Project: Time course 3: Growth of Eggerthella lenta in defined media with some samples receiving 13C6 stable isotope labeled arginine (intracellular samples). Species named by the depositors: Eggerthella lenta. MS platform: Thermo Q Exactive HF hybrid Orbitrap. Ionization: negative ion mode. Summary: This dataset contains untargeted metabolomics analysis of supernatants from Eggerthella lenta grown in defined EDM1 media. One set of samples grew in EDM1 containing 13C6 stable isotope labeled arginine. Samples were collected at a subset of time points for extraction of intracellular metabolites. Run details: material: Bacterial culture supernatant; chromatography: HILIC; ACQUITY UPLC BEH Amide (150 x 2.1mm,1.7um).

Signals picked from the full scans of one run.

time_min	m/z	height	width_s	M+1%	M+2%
8.69	223.9001	1.9e4	5	-	-
8.69	181.9474	1.8e4	5	-	-
8.69	317.9533	1.7e4	3	-	-
8.69	144.9433	1.5e4	3	-	-
8.70	194.9059	2.2e5	7	-	-
8.70	248.9220	1.5e5	6	12	-
8.70	213.8799	1.5e5	3	-	-
8.70	136.8917	7.8e4	6	-	-
8.70	163.8975	7.6e4	5	-	-
8.70	220.0076	7.5e4	5	-	-
8.70	177.9032	6.6e4	3	-	-
8.70	119.9470	5.7e4	6	-	-
8.70	118.9242	5.6e4	6	-	-
8.70	129.9758	5.2e4	4	-	-
8.70	201.9062	5.0e4	5	-	-
8.70	215.8769	4.7e4	3	-	-
8.70	160.9355	4.7e4	6	-	-
8.70	223.9087	4.4e4	4	-	-
8.70	132.8679	4.3e4	5	-	-
8.70	273.8913	4.1e4	4	-	-
8.70	118.0227	4.0e4	7	-	-
8.70	164.9571	3.6e4	5	-	-
8.70	135.8948	2.9e4	5	-	-
8.70	186.0384	2.8e4	4	-	-
8.70	316.9095	2.7e4	4	-	-
8.70	214.8799	2.7e4	3	-	-
8.70	203.0287	2.5e4	6	-	-
8.70	174.9562	2.5e4	28	-	-
8.70	207.9314	2.1e4	6	-	-
8.70	258.9163	1.9e4	3	-	-
8.70	153.8686	1.8e4	3	-	-
8.70	102.9569	1.7e4	6	-	-
8.70	144.9563	1.7e4	3	-	-
8.70	180.9732	1.6e4	3	-	-
8.70	144.8913	1.6e4	6	-	-
8.70	175.9246	1.6e4	5	-	-
8.70	154.9282	1.5e4	5	-	-
8.70	160.8421	1.5e4	4	-	-
8.70	184.9160	1.5e4	5	-	-
8.70	118.0754	1.5e4	4	-	-
8.71	161.9137	3.0e4	4	-	-
8.71	221.9030	3.0e4	6	-	-
8.71	231.9210	2.9e4	3	-	-
8.71	119.9075	2.6e4	4	-	-
8.71	165.8945	2.5e4	4	-	-
8.71	102.0561	2.0e4	3	-	-
8.71	196.8949	2.0e4	3	-	-
8.71	192.9003	2.0e4	3	-	-
8.71	326.9036	1.9e4	3	-	-
8.71	199.8512	1.9e4	4	-	-
8.71	117.9250	1.8e4	7	-	-
8.71	147.9270	1.6e4	6	-	-
8.71	187.8613	1.5e4	3	-	-
8.71	155.8658	1.4e4	3	-	-
8.71	234.9552	1.4e4	4	-	-
8.72	217.9525	6.8e4	6	-	-
8.72	232.0469	4.2e4	3	-	-
8.73	272.0655	1.5e5	2	14	-
8.73	212.0632	4.3e4	2	-	-
8.77	87.5475	8.6e4	4	-	-
8.77	118.4243	6.9e4	7	-	-
8.77	113.0722	6.9e4	4	-	-
8.77	87.5488	6.5e4	3	-	-
8.78	114.0561	1.9e5	4	-	-
8.78	131.5062	1.3e5	4	-	-
8.78	71.0138	1.2e5	3	-	-
8.78	130.6612	9.9e4	5	-	-
8.80	355.0281	1.5e5	2	-	-
8.80	275.0149	6.3e4	6	-	-
8.82	131.0778	1.9e5	3	-	-
8.82	185.9474	3.4e4	20	-	-
8.83	288.0814	1.7e5	11	-	-
8.83	149.0455	4.6e4	12	-	-
8.83	102.9320	3.9e4	22	-	-
8.83	172.0731	2.8e4	7	-	-
8.83	173.9307	2.7e4	4	-	-
8.83	212.0193	2.7e4	5	-	-
8.84	130.0510	1.8e5	19	-	-
8.84	101.9338	1.5e5	47	-	-
8.84	233.9301	1.0e5	16	-	-
8.84	310.1258	7.4e4	8	-	-
8.84	157.9313	3.0e4	16	-	-
8.84	190.8883	2.9e4	6	-	-
8.84	272.0196	2.5e4	4	-	-
8.84	315.0166	2.2e4	4	-	-
8.85	210.0652	2.2e5	18	-	-
8.85	129.9364	1.7e5	8	-	-
8.85	578.1999	1.7e5	6	22	29
8.85	233.9361	7.0e4	17	-	-
8.85	74.0248	3.9e4	8	-	-
8.85	490.1130	3.7e4	5	-	-
8.85	359.0282	2.6e4	6	-	-
8.85	375.0377	2.3e4	3	-	-
8.85	175.9246	2.1e4	13	-	-
8.85	213.0735	1.8e4	4	-	-
8.86	568.2446	7.9e4	7	-	-
8.87	272.0656	2.2e5	13	8	-
8.87	276.0661	1.1e5	6	-	-
8.87	212.0631	7.1e4	14	-	-
8.87	362.0239	5.6e4	8	-	-
8.87	146.0459	4.2e4	17	-	-
8.87	198.0886	3.2e4	4	-	-
8.87	130.9365	2.6e4	4	-	-
8.87	469.1436	2.0e4	8	-	-
8.87	143.0543	1.7e4	16	-	-
8.87	148.9188	1.7e4	14	-	-
8.87	126.0197	1.6e4	16	-	-
8.87	84.0092	1.5e4	7	-	-
8.87	238.0813	1.4e4	11	-	-
8.87	132.0125	1.4e4	16	-	-
8.88	96.9697	1.7e5	9	-	-
8.88	188.9418	8.6e4	16	15	-
8.88	136.0333	5.9e4	17	-	-
8.88	491.1260	2.3e4	7	-	-
8.88	189.9403	2.2e4	11	-	-
8.88	229.9525	1.8e4	20	-	-
8.88	584.2191	1.6e4	6	-	-
8.90	90.9877	5.7e4	18	-	-
8.90	451.1105	2.3e4	8	-	-
8.91	174.9262	7.7e4	21	-	-
8.91	193.0701	1.8e4	6	-	-
8.91	135.0601	1.4e4	7	-	-
8.92	167.9973	1.2e5	5	-	-
8.92	222.0443	1.0e5	5	-	-
8.92	449.1095	7.7e4	12	-	-
8.92	114.9341	6.7e4	10	-	-
8.92	397.1402	2.2e4	7	-	-
8.92	494.1076	2.1e4	6	-	-
8.92	120.0124	2.1e4	11	-	-
8.92	187.8889	1.8e4	10	-	-
8.92	247.9633	1.5e4	19	-	-
8.93	429.0097	1.7e4	8	-	-
8.94	231.9946	3.6e4	15	-	-
8.94	231.8635	2.8e4	9	-	-
8.95	297.0046	2.0e5	7	10	13
8.95	232.0472	6.5e4	19	-	-
8.95	314.0066	5.1e4	14	-	-
8.95	257.0112	5.1e4	16	-	-
8.95	311.0380	4.2e4	4	-	-
8.95	390.8708	4.1e4	24	23	-
8.95	439.0807	4.0e4	12	-	-
8.95	494.0834	1.4e4	6	-	-
8.95	122.0248	1.4e4	12	-	-
8.97	259.0661	1.3e5	16	7	-
8.97	294.0476	8.2e4	22	-	-
8.97	217.9525	7.5e4	20	-	-
8.97	96.9602	5.8e4	23	-	-
8.97	439.1539	3.6e4	12	-	-
8.97	234.0443	2.0e4	15	-	-
8.97	156.0304	1.5e4	19	-	-
8.98	320.0189	5.7e4	20	-	-
8.98	118.9269	4.0e4	23	-	-
8.98	318.9866	3.1e4	7	-	-
8.98	215.0676	2.2e4	4	-	-
8.98	97.9314	1.9e4	8	-	-
8.98	142.9443	1.7e4	9	-	-
8.98	136.0404	1.5e4	14	-	-
8.99	171.9471	2.3e4	18	-	-
8.99	258.0501	2.2e4	15	-	-
8.99	190.0834	1.9e4	10	-	-
8.99	441.0786	1.7e4	9	-	-
8.99	239.9034	1.5e4	15	-	-
8.99	144.9565	1.5e4	13	-	-
9.00	116.9210	2.3e5	6	-	-
9.00	310.0636	6.6e4	18	-	-
9.00	118.9242	5.3e4	20	-	-
9.00	174.0483	4.6e4	10	-	-
9.00	165.8945	3.1e4	18	-	-
9.00	115.8989	3.0e4	14	-	-
9.00	243.0793	2.9e4	16	-	-
9.00	143.0462	1.9e4	4	-	-
9.00	378.0510	1.8e4	14	-	-
9.02	136.8917	6.3e4	18	-	-
9.02	362.8758	2.9e4	19	-	-
9.02	102.9488	2.6e4	24	-	-
9.02	517.0973	1.6e4	14	-	-
9.02	322.0196	1.5e4	18	-	-
9.02	300.0348	1.5e4	12	-	-
9.03	115.8974	3.7e4	9	-	-
9.03	388.0065	2.6e4	16	-	-
9.03	171.9107	2.5e4	21	-	-
9.03	100.9151	1.9e4	13	-	-
9.04	130.0510	1.5e5	7	-	-
9.04	281.0273	1.5e5	4	-	-
9.04	142.9290	6.1e4	23	-	-
9.04	369.0435	5.9e4	4	-	-
9.04	220.0076	5.1e4	13	-	-
9.04	223.9088	4.1e4	17	-	-
9.04	119.9076	2.5e4	17	-	-
9.04	207.9313	2.2e4	23	-	-
9.04	137.0354	1.6e4	14	-	-
9.04	189.0131	1.6e4	10	-	-
9.04	327.0539	1.5e4	15	-	-
9.05	163.8975	8.0e4	18	-	-
9.05	117.9192	6.1e4	23	-	-
9.05	202.9291	4.6e4	24	-	-
9.05	132.8679	4.0e4	18	-	-
9.05	146.9220	3.3e4	22	-	-
9.05	299.9192	3.3e4	16	-	-
9.05	192.9002	2.5e4	12	-	-
9.05	110.0248	1.5e4	13	-	-
9.05	94.9807	1.5e4	21	-	-
9.05	214.1312	1.5e4	3	-	-
9.06	134.8947	2.0e5	16	-	-
9.06	102.9569	1.9e4	12	-	-
9.06	159.9393	1.7e4	18	-	-
9.06	143.9156	1.7e4	17	-	-
9.07	113.9263	1.0e5	10	-	-
9.07	201.9063	3.2e4	11	-	-
9.07	135.8948	2.7e4	18	-	-
9.07	144.8916	1.6e4	12	-	-
9.09	140.9861	3.2e4	23	-	-
9.09	197.9633	3.0e4	10	-	-
9.09	258.9161	2.7e4	11	-	-
9.09	61.9797	2.4e4	10	-	-
9.09	180.8998	1.9e4	13	-	-
9.09	121.9440	1.7e4	11	-	-
9.10	273.8913	3.2e4	12	-	-
9.11	134.8651	2.6e4	16	-	-
9.11	275.8800	1.5e4	12	-	-
9.13	248.9220	1.5e5	15	10	-
9.13	372.0309	8.0e4	4	-	-
9.13	160.9356	6.3e4	21	-	-
9.13	221.9030	2.8e4	16	-	-
9.13	100.9261	2.7e4	22	-	-
9.13	199.8512	2.2e4	10	-	-
9.13	448.0262	2.2e4	6	-	-
9.13	440.0189	1.6e4	4	-	-
9.14	449.9745	2.3e4	4	-	-
9.14	225.8975	1.7e4	12	-	-
9.14	470.0083	1.5e4	3	-	-
9.15	177.9032	6.6e4	14	-	-
9.15	187.1201	4.0e4	4	-	-
9.15	115.9162	1.6e4	8	-	-
9.15	113.0082	1.5e4	15	-	-
9.15	144.9549	1.5e4	20	-	-
9.15	285.9089	1.5e4	15	-	-
9.16	213.8799	1.6e5	12	-	-
9.16	132.0666	1.0e5	14	-	-
9.16	215.8769	6.7e4	10	-	-
9.16	129.9758	5.4e4	12	-	-
9.16	119.9470	3.9e4	11	-	-
9.16	115.9441	3.2e4	10	-	-
9.16	214.8799	3.0e4	12	-	-
9.16	257.8194	2.8e4	6	-	-
9.16	116.9523	2.2e4	15	-	-
9.16	255.8224	2.1e4	7	-	-
9.16	188.9334	1.9e4	21	-	-
9.16	214.9894	1.8e4	8	-	-
9.16	265.8511	1.7e4	9	-	-
9.16	180.9732	1.7e4	12	-	-
9.16	187.8611	1.6e4	9	-	-
9.16	100.9526	1.5e4	10	-	-
9.16	362.0354	1.5e4	13	-	-
9.16	162.8392	1.5e4	9	-	-
9.17	194.9059	1.5e5	13	-	-
9.17	181.9473	5.4e4	9	-	-
9.17	195.9059	2.6e4	13	-	-
9.17	155.8657	2.1e4	11	-	-
9.17	132.0303	2.1e4	6	-	-
9.17	160.8422	2.0e4	10	-	-
9.17	90.9337	2.0e4	18	-	-
9.19	152.0023	1.4e5	3	-	-
9.19	161.9137	8.0e4	3	-	-
9.19	88.0405	4.5e4	17	-	-
9.19	153.8686	4.2e4	8	-	-
9.19	231.9973	3.3e4	7	-	-
9.19	133.0143	2.5e4	5	-	-
9.19	215.8688	2.0e4	11	-	-
9.19	234.9552	1.9e4	5	-	-
9.20	216.9286	1.7e5	4	-	-
9.20	130.0510	1.5e5	8	-	-
9.20	296.8203	9.4e4	3	-	-
9.20	233.0068	6.0e4	2	-	-
9.20	216.8539	5.7e4	3	-	-
9.20	532.8422	5.5e4	2	-	-
9.20	263.0176	2.4e4	5	-	-
9.20	88.9881	1.9e4	2	-	-
9.21	194.8994	2.2e5	4	-	-
9.21	510.8596	2.1e5	12	-	-
9.21	96.9513	2.1e5	4	-	-
9.21	444.8200	9.8e4	13	-	-
9.21	166.9751	6.5e4	3	-	-
9.21	335.8750	5.0e4	3	-	-
9.21	196.9447	5.0e4	3	-	-
9.21	259.8588	4.2e4	3	-	-
9.21	346.8430	3.6e4	13	-	-
9.21	392.8493	3.2e4	9	-	-
9.21	243.8637	2.5e4	12	-	-
9.21	564.7791	2.4e4	3	-	-
9.21	212.1311	1.9e4	20	-	-
9.21	91.0302	1.7e4	4	-	-
9.21	118.0298	1.5e4	3	-	-
9.22	608.8366	8.7e4	9	-	-
9.22	194.9637	4.4e4	9	-	-
9.22	98.9559	2.0e4	9	-	-
9.22	212.0201	1.7e4	5	-	-
9.23	96.9646	8.4e4	5	-	-
9.24	684.8320	5.5e4	7	-	-
9.24	310.0175	2.9e4	3	-	-
9.24	172.1091	1.9e4	3	-	-
9.24	414.8868	1.7e4	9	-	-
9.25	586.8549	1.7e5	7	-	-
9.25	267.0116	7.4e4	4	-	-
9.25	414.8463	6.0e4	7	-	-
9.25	62.9640	2.0e4	8	-	-
9.26	294.8718	1.9e5	9	-	-
9.26	512.8234	1.7e5	7	-	-
9.26	276.8612	1.3e5	7	14	-
9.26	164.9570	1.3e5	15	-	-
9.26	198.8934	1.2e5	11	-	-
9.26	73.2314	1.0e5	8	-	-
9.26	178.9402	8.2e4	8	-	-
9.26	392.9049	7.5e4	8	-	-
9.26	73.2327	7.3e4	8	-	-
9.26	610.8003	5.4e4	8	-	-
9.26	80.9633	5.2e4	8	-	-
9.26	294.0293	4.8e4	5	-	-
9.26	97.2390	4.2e4	8	-	-
9.26	96.7013	3.8e4	6	-	-
9.26	428.8568	3.6e4	9	-	-
9.26	490.8822	3.1e4	5	-	-
9.26	374.8387	3.0e4	6	-	-
9.26	544.7981	2.9e4	8	-	-
9.26	79.9669	2.6e4	7	-	-
9.26	97.7257	2.4e4	7	-	-
9.26	97.7274	2.1e4	6	-	-
9.26	195.7148	2.0e4	5	-	-
9.26	98.9490	1.9e4	15	-	-
9.28	158.9254	1.2e5	8	-	-
9.28	78.9717	9.6e4	4	-	-
9.28	526.8335	2.9e4	7	-	-
9.28	145.0506	2.1e4	30	-	-
9.28	804.7916	1.8e4	3	-	-
9.29	78.9626	1.8e4	9	-	-
9.30	411.0177	1.5e5	3	-	-
9.30	608.9202	1.4e5	4	18	-
9.30	606.9723	1.1e5	4	-	-
9.30	542.7970	7.3e4	9	-	-
9.30	706.8143	5.1e4	5	-	-
9.30	289.8692	4.4e4	10	-	-
9.30	297.0222	4.3e4	3	-	-
9.30	198.9178	2.7e4	9	-	-
9.30	180.9310	1.7e4	9	-	-
9.31	194.9382	1.7e5	3	-	-
9.31	102.0197	1.6e5	34	-	-
9.31	104.0354	1.5e5	34	-	-
9.31	194.9990	9.7e4	4	-	-
9.31	96.9756	8.9e4	9	-	-
9.31	207.0146	7.4e4	9	-	-
9.31	198.8992	5.9e4	9	-	-
9.31	293.0202	3.8e4	3	-	-
9.31	78.9726	3.8e4	3	-	-
9.31	176.9811	3.2e4	3	-	-
9.31	304.9915	3.1e4	5	-	-
9.31	80.9749	2.7e4	25	-	-
9.31	350.9968	2.6e4	5	-	-
9.31	254.9136	1.9e4	7	-	-
9.32	179.8845	4.0e4	10	-	-
9.32	193.0700	1.6e4	6	-	-
9.33	176.0200	3.5e4	7	-	-
9.33	139.9751	2.4e4	3	-	-
9.34	741.9253	5.4e4	6	-	-
9.34	839.9018	2.5e4	5	-	-
9.34	752.9157	2.2e4	4	-	-
9.34	790.9127	1.9e4	3	-	-
9.36	321.0699	3.2e4	3	-	-
9.36	91.0072	2.4e4	7	-	-
9.36	819.4600	2.4e4	3	-	-
9.36	499.0702	2.2e4	4	-	-
9.37	194.9058	2.3e4	6	-	-
9.37	703.9278	2.1e4	4	-	-
9.37	255.9875	1.8e4	4	-	-
9.37	263.0176	1.7e4	4	-	-
9.38	341.0485	1.7e5	3	-	-
9.38	439.0255	4.7e4	3	-	-
9.38	643.9476	3.5e4	4	-	-
9.38	274.0212	3.2e4	6	-	-
9.38	434.8647	2.7e4	6	-	-
9.38	394.1117	2.5e4	4	-	-
9.38	161.9136	2.4e4	5	-	-
9.38	630.8189	2.2e4	7	-	-
9.38	371.9982	2.2e4	4	-	-
9.38	336.8878	2.2e4	3	-	-
9.38	222.0498	2.2e4	4	-	-
9.38	132.9463	1.7e4	13	-	-
9.38	343.0441	1.5e4	3	-	-
9.39	159.9653	1.7e5	5	-	-
9.39	232.9314	1.4e5	6	23	-
9.39	191.0198	1.1e5	10	-	-
9.39	229.9373	9.3e4	6	-	-
9.39	210.9625	5.5e4	5	-	-
9.39	233.9300	4.1e4	6	-	-
9.39	134.8946	3.9e4	8	-	-
9.39	390.8707	3.4e4	9	-	-
9.39	188.9419	2.7e4	5	-	-
9.39	233.0068	2.6e4	7	-	-
9.39	273.9971	2.4e4	6	-	-
9.39	136.8916	2.4e4	6	-	-
9.39	564.7790	2.3e4	6	-	-
